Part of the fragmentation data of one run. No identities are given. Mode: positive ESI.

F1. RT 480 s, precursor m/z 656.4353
**large (over 40%)** 117.0973 175.1370 186.1273
**medium (10 to 40%)** 628.4145

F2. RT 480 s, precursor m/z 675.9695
**large (over 40%)** 89.0647 103.0437 117.0949 157.1060 157.1288 175.1364 186.1291 389.2522 649.9305 672.4579

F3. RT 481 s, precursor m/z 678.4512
**large (over 40%)** 103.0452 117.0965 175.1354 233.1742 347.1818 405.2131 505.3470

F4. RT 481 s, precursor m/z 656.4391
**large (over 40%)** 117.0935 361.1875 651.3945 653.3895
**medium (10 to 40%)** 175.1379 233.1780 389.2451 419.2231 627.4201 654.4166

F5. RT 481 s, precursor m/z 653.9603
**large (over 40%)** 117.0963 157.1090 157.1239 175.1367 233.1764 593.3606 627.4329 650.4357 651.3881
**medium (10 to 40%)** 108.0883

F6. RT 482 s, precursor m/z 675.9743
**large (over 40%)** 117.0965 175.1367 521.2858 637.3904 672.4540

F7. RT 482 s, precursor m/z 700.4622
**large (over 40%)** 117.0964 175.1349 331.2148

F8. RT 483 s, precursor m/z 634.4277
**large (over 40%)** 99.0855 103.0430 117.0949 157.1092 317.1457 549.3267 550.3261 605.4186 631.4009

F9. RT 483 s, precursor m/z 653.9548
**large (over 40%)** 117.0962 175.1350 650.4415
**medium (10 to 40%)** 87.0504 147.0709 186.1277 313.2019 419.2265 535.3084 627.4225

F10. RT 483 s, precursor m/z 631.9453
**large (over 40%)** 117.0943
**medium (10 to 40%)** 108.0912 199.0220 233.1784

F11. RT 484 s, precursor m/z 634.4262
**large (over 40%)** 117.0948 175.1382
**medium (10 to 40%)** 103.0440 115.0822 371.2390 375.2037 433.2392 631.4066

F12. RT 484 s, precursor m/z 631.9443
**large (over 40%)** 117.0948 175.1382 233.1776 354.0814 433.2368 605.4081 607.3742 628.4159

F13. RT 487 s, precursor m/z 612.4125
**large (over 40%)** 117.0956 175.1357 255.1669 583.4052 609.3450

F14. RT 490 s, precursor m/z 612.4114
**large (over 40%)** 117.0946 389.2162 389.2492 505.2931 583.8940 609.3371

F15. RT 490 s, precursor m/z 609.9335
**large (over 40%)** 117.0940

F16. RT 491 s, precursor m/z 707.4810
**large (over 40%)** 99.0869 117.0961 157.1078 157.1282 175.1379 291.2199 405.2160
**medium (10 to 40%)** 118.0967 347.1693

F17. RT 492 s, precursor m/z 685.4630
**large (over 40%)** 117.0975 175.1370 205.1092 419.2230 593.3561 651.4001

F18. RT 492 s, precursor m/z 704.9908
**large (over 40%)** 99.0875 117.0937 175.1357 176.1373 184.0788 233.1755 291.2206 389.2583 447.2938 701.4651

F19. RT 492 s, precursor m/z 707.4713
**large (over 40%)** 117.0956 157.1024 175.1364 186.1301 233.1764 389.2530 521.3069 637.3694
**medium (10 to 40%)** 447.2993 695.4210

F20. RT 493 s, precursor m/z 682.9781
**large (over 40%)** 115.0791 117.0959 157.1263 175.1364
**medium (10 to 40%)** 233.1749 389.2454 679.4639

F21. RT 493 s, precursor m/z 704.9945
**large (over 40%)** 87.0498 103.0436 117.0937 157.1287 175.1357 186.1297 695.4155
**medium (10 to 40%)** 157.1072 579.3412 678.9579

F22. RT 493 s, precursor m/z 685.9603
**large (over 40%)** 99.0847 103.0451 157.1095 313.1993 331.2216 389.2572 419.2254 447.2909 477.2699 656.4448

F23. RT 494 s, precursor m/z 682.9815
**large (over 40%)** 117.0957
**medium (10 to 40%)** 108.0892 157.1246 175.1366 371.2446 389.2574 419.2273 651.3890 679.9521 681.4567

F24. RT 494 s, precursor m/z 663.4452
**large (over 40%)** 117.0943 175.1386 354.0797 433.2435 607.3633
**medium (10 to 40%)** 331.2136 375.1981 491.2894 549.3201

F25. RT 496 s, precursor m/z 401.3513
**large (over 40%)** 97.0696 109.0689
**medium (10 to 40%)** 123.0844 123.1220 147.1206 299.2392 383.3356
**small (up to 10%)** 107.0916 121.1046 135.1217

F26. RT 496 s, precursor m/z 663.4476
**large (over 40%)** 103.0445 117.0938 175.1336 233.1774 354.0775 375.1947 389.2529 433.2343 607.3658 634.4246

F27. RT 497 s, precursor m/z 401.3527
**large (over 40%)** 97.0705 109.0691
**medium (10 to 40%)** 123.0848 135.1200 299.2397 383.3331
**small (up to 10%)** 95.0902 110.0733 133.1033 147.1226

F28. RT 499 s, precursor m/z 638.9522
**large (over 40%)** 99.0839 117.0587 117.0963 175.1386 233.1818 396.0945 447.2971 612.4167 612.9161

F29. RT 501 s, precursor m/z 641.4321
**large (over 40%)** 99.0831 117.0640 117.0954 175.1366 186.1269 331.1818 447.2557 505.3029 563.3339 612.9232

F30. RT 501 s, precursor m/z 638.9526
**large (over 40%)** 117.0962 157.1081 175.1374 186.1303 635.4153
**medium (10 to 40%)** 447.2599 581.2371 612.4076 612.9083 637.3033

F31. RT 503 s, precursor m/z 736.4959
**large (over 40%)** 117.0946 175.1362 186.1285 389.2518 447.2918 563.3677 579.3394
**medium (10 to 40%)** 103.0437 233.1752 380.2495

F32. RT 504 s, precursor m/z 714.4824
**large (over 40%)** 117.0964 175.1358 186.1263 233.1752 361.1798 389.2480 447.2915 477.2660 593.3458 709.4359

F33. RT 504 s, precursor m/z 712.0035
**large (over 40%)** 103.0425 117.0973 175.1361 233.1805 291.2214 389.2501 505.3365 535.3121
**medium (10 to 40%)** 186.1258 651.3924

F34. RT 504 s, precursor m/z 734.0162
**large (over 40%)** 99.0875 115.0795 117.0945 157.1092 175.1353 233.1791 447.2899 505.3401 563.3748 621.4158

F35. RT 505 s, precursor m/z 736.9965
**large (over 40%)** 115.0803 117.0956 175.1376 233.1762 389.2519 735.4780
**medium (10 to 40%)** 157.1269 313.2023 447.2896 505.3306

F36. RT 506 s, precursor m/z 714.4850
**large (over 40%)** 117.0958 175.1372 233.1783 709.4386
**medium (10 to 40%)** 361.1869 447.2923 477.2639 505.3347 535.3167 651.3932

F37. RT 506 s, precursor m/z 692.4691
**large (over 40%)** 117.0956 175.1360 233.1748 389.2520 433.2354 549.3289 689.4479
**medium (10 to 40%)** 157.1270 331.2106 491.2841

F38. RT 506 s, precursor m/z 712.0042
**large (over 40%)** 117.0955 175.1344
**medium (10 to 40%)** 108.0910 147.0682 157.1056 233.1794 389.2452 651.3907 708.7900 709.4329

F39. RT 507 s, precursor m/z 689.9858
**large (over 40%)** 108.0903 117.0949 157.1084 157.1284 175.1358 233.1804 549.3301 665.4048
**medium (10 to 40%)** 161.0857 313.2058

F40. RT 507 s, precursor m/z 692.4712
**large (over 40%)** 117.0949 133.0858 157.1245 176.1370 357.1898 375.1992 389.2517 607.3580 663.4520 665.4122

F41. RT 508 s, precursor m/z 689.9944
**large (over 40%)** 117.0945 175.1356 186.1302 433.2350 549.3151
**medium (10 to 40%)** 103.0445 161.0830 233.1776 607.3696 665.4048

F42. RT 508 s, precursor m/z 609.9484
**large (over 40%)** 117.0937 157.1249 175.1355 389.2498 447.2935 505.3447 606.3830

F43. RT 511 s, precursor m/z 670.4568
**large (over 40%)** 99.0856 117.0956 175.1374 186.1289
**medium (10 to 40%)** 157.1064 389.2399 447.2965 505.2985 621.3819 641.4356

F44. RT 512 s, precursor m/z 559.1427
**large (over 40%)** 223.0666 225.0494 225.0616 299.0658 301.0641 357.0715 557.3582
**medium (10 to 40%)** 283.0515 287.0086 356.0681

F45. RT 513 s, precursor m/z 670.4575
**large (over 40%)** 87.0479 117.0963 175.1342 313.2039 389.2146 389.2477 447.2765 505.3154 641.4424 641.9372

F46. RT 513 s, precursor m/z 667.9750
**large (over 40%)** 117.0620 117.0960 175.1353 389.2194 610.7328 621.3655 664.4603 664.7637 665.0900 665.4229

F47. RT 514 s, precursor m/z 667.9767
**large (over 40%)** 87.0505 117.0933 175.1396 389.2512 664.4576 664.7686 665.1030 665.7621 666.4422
**medium (10 to 40%)** 389.2133

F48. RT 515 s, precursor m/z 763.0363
**large (over 40%)** 117.0941 175.1366 759.5242 759.8586 760.1862
**medium (10 to 40%)** 99.0840 103.0440 157.1271 233.1812 753.4596

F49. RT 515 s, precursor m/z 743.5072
**large (over 40%)** 117.0950 175.1377 233.1763 389.2541 447.2950
**medium (10 to 40%)** 157.1104 438.2857 505.3380 563.3739 621.4166

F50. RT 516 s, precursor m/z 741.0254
**large (over 40%)** 115.0800 117.0946 157.1260 175.1378 186.1262 380.2490 438.2913 447.2932 505.3357 737.4954

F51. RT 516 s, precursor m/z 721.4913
**large (over 40%)** 87.0483 108.0877 117.0966 157.1255 175.1349 233.1798 447.2972 505.3298 549.3228 607.3685

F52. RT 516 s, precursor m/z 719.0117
**large (over 40%)** 103.0426 117.0956 175.1373 447.2914
**medium (10 to 40%)** 99.0846 157.1279 233.1811 331.2125 433.2490 665.4149

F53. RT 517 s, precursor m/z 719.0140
**large (over 40%)** 87.0505 103.0422 117.0957 175.1363 233.1809 389.2503 447.2952 549.3271
**medium (10 to 40%)** 157.1263 665.4069

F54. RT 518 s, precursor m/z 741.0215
**large (over 40%)** 117.0968 157.1089 175.1349 233.1775 438.2920 447.2940 467.3123 621.4233 679.4594 737.4985

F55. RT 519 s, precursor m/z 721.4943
**large (over 40%)** 117.0957 175.1387 186.1276
**medium (10 to 40%)** 115.0798 215.1483 313.2024 433.2454 607.3742 665.4243 719.4992

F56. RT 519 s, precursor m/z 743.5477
**large (over 40%)** 117.0960 175.1365 233.1772 447.2949 467.3123 505.3351 563.3740 679.4692 737.5027
**medium (10 to 40%)** 186.1273

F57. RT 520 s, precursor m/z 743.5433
**large (over 40%)** 87.0491 175.1371 186.1293 389.2516 447.2936 467.3129 505.3328 621.4158 679.4584 737.4997

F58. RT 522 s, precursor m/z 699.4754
**large (over 40%)** 115.0818 117.0956 157.1069 157.1263 175.1404 389.2126
**medium (10 to 40%)** 117.0592 233.1785 563.3544 680.4293

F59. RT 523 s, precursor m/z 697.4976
**large (over 40%)** 117.0954 157.1264 175.1376 233.1785 389.2234 447.2950
**medium (10 to 40%)** 389.2573 390.2584 563.3427 621.4311

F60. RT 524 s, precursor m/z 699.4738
**large (over 40%)** 117.0950 175.1347 186.1280 447.2947 563.3419
**medium (10 to 40%)** 117.0599 233.1804 331.2106 447.2542 670.4551

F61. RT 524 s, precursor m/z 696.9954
**large (over 40%)** 117.0948 157.1256 175.1342 233.1764 505.2971 679.4443 693.4674
**medium (10 to 40%)** 115.0777 371.2430 505.3345

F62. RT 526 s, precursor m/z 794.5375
**large (over 40%)** 99.0853 117.0951 175.1365 186.1282 233.1776
**medium (10 to 40%)** 108.0907 115.0797 447.2948 463.2627 563.3734

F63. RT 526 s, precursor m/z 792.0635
**large (over 40%)** 87.0501 99.0852 117.0939 157.1257 175.1370 186.1294 215.1485 233.1794 505.3313
**medium (10 to 40%)** 447.2949

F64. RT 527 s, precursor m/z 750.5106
**large (over 40%)** 87.0493 99.0815 117.0958 175.1376 233.1791 375.2029 389.2538 447.2892 747.8205
**medium (10 to 40%)** 103.0428

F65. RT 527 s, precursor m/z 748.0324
**large (over 40%)** 744.8483 745.1821 745.5167
**medium (10 to 40%)** 117.0961 157.1246 175.1378 186.1278 233.1803 745.8500 746.1801

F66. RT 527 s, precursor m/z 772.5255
**large (over 40%)** 87.0501 99.0870 103.0457 117.0955 175.1370 233.1780 389.2506 419.2294 447.2956 505.3395

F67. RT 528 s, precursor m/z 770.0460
**large (over 40%)** 99.0872 103.0421 117.0954 157.1268 175.1373 233.1778 244.1660 313.2019 389.2541 447.2957

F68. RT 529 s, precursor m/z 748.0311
**large (over 40%)** 744.8455 745.1797 745.5137
**medium (10 to 40%)** 99.0855 117.0954 175.1362 389.2513 745.8484 746.1894
**small (up to 10%)** 157.1255

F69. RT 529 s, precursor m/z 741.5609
**large (over 40%)** 117.0957 175.1342 380.2518 409.2722 438.2904 447.2971 467.3114 496.3316 505.3386 563.3752

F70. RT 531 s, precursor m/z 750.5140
**large (over 40%)** 117.0954 175.1377 389.2600 747.4828 747.8198
**medium (10 to 40%)** 215.1465 233.1810 447.2956 505.3294 549.3263

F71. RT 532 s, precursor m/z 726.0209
**large (over 40%)** 108.0910 117.0949 157.1260 175.1364
**medium (10 to 40%)** 115.0793 389.2539 447.2915 505.2999 505.3356 563.3536

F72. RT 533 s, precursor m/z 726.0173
**large (over 40%)** 117.0953 175.1376
**medium (10 to 40%)** 99.0838 115.0786 117.0592 157.1259 233.1786 389.2471 447.2648 447.2928

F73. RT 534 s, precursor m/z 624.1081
**large (over 40%)** 622.0289
**small (up to 10%)** 117.0954 133.0899 389.2558 447.2982 455.9877 505.3376 540.0120 558.0178 563.3835

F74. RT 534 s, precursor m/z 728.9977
**large (over 40%)** 117.0952 157.1280 175.1339 186.1295 233.1814 389.2514 447.2920 505.3095
**medium (10 to 40%)** 115.0802 291.2200

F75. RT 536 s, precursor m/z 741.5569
**large (over 40%)** 117.0945 175.1372 389.2525 409.2691 438.2910 447.2944 467.3096 496.3295 563.3788 621.4163

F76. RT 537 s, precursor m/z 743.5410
**large (over 40%)** 175.1355 389.2531 409.2686 438.2917 447.2926 467.3117 496.3286 505.3371 621.4236 737.5005

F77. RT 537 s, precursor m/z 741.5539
**large (over 40%)** 117.0951 157.1251 175.1378 389.2559 409.2708 438.2925 447.2913 467.3093 505.3329 679.4624

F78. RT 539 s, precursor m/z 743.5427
**large (over 40%)** 117.0944 175.1384 389.2529 409.2672 438.2922 447.2928 467.3128 505.3363 621.4211 679.4578

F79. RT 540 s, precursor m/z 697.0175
**large (over 40%)** 117.0954 175.1365 233.1793 389.2491 447.3003 505.3434
**medium (10 to 40%)** 157.1244 215.1497 563.3765 680.4623

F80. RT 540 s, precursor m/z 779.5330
**large (over 40%)** 87.0496 99.0870 117.0958 157.1073 175.1373 447.2955
**medium (10 to 40%)** 215.1550 389.2589 563.3760 723.4582

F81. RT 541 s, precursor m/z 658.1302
**large (over 40%)** 117.0939 157.1085 175.1350 177.1139 563.3709 655.3905 655.4342 655.9435
**medium (10 to 40%)** 87.0480 447.3004

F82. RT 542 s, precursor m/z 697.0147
**large (over 40%)** 117.0951 157.1271 175.1362 233.1765 389.2535 447.2940
**medium (10 to 40%)** 99.0863 505.3358 563.3807 621.4092

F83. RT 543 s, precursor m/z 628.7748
**large (over 40%)** 223.0667 299.0647 355.0719
**medium (10 to 40%)** 224.0652 225.0475 285.0130 356.0739 357.0721 359.0305 371.1092

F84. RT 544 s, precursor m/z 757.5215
**large (over 40%)** 115.0797 117.0596 117.0952 157.1281 175.1343 186.1288 389.2548 447.2950 621.4106 737.4667

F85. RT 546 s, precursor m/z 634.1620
**large (over 40%)** 634.1525
**medium (10 to 40%)** 223.0674 225.0657 299.0668 356.0717 357.0730 358.0710 359.0708 630.4197 630.7499

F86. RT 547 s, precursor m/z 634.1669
**large (over 40%)** 87.0500 223.0701 224.0688 225.0650 355.0706 356.0710 357.0711 358.0705 630.7504 631.0889

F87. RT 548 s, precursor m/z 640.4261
**large (over 40%)** 87.0492
**medium (10 to 40%)** 117.0968 157.1259 175.1390 203.1334 417.2480 447.2856 617.4091 637.4203 638.1903

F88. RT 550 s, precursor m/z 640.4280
**large (over 40%)** 87.0491 175.1368
**medium (10 to 40%)** 117.0961 157.1248 233.1785 617.4018 617.9070 618.4037 637.6817 637.9417

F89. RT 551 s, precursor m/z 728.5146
**large (over 40%)** 87.0494 117.0950 157.1269 175.1354 389.2535 447.2914 505.3335 563.3751
**medium (10 to 40%)** 133.0908 233.1772

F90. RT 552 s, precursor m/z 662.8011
**large (over 40%)** 99.0850 117.0955 133.0882 175.1356 409.2713 447.2926 659.4567 659.6959 659.9455 660.2001

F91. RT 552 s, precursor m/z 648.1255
**large (over 40%)** 117.0945 175.1371 177.1152 389.2548 595.3626 621.4080 644.7454
**medium (10 to 40%)** 87.0531 157.1257 563.3726

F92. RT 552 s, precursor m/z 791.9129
**large (over 40%)** 117.0947 175.1357 233.1771
**medium (10 to 40%)** 87.0503 157.1269 419.2634 482.3169 496.3354 511.3332 679.4619

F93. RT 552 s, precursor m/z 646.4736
**large (over 40%)** 99.0855 108.0910 117.0945 133.0903 175.1354 389.2526 447.2906
**medium (10 to 40%)** 505.3307 535.3448 621.4198

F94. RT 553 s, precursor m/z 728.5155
**large (over 40%)** 117.0947 175.1359 389.2531 447.2948 621.4211
**medium (10 to 40%)** 115.0788 157.1251 186.1275 505.3333 563.3751

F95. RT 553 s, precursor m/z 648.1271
**large (over 40%)** 117.0961 133.0892 157.1260 175.1368 177.1174 233.1753 389.2551 447.2953 505.3412 621.4145

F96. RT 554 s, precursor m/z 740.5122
**large (over 40%)** 117.0955 175.1367 409.2673 438.2916 447.2964 467.3128 496.3302 505.3353 679.4569 737.5001

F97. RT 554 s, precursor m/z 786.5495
**large (over 40%)** 115.0798 117.0965 175.1362 233.1781
**medium (10 to 40%)** 99.0852 157.1250 447.2931 621.4134 679.4683 737.4940

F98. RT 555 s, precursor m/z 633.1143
**large (over 40%)** 87.0491 117.0953 389.2524 447.2952
**medium (10 to 40%)** 115.0796 157.1234 175.1364 355.0724 505.3227 621.4201

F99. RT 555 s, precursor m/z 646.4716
**large (over 40%)** 99.0848 115.0799 117.0954 175.1348 389.2537 505.3349 563.3730 644.0847 644.4153 644.7534

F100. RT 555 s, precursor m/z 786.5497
**large (over 40%)** 117.0955 175.1368
**medium (10 to 40%)** 99.0864 108.0898 157.1234 233.1776 424.2749 447.2957 505.3310 563.3748

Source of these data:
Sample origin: Mus musculus
Acquired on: impact
Time: day 0 post-infection
Health: Chagas disease (infected)
Treatment: Trypanosoma cruzi infection (CL+Luc)
Infection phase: pre
Extract: 50% methanol
Material: feces
Latitude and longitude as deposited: 32.84 N, 117.26 W
Method: LC-MS C18 positive ESI, maXis Impact
MassIVE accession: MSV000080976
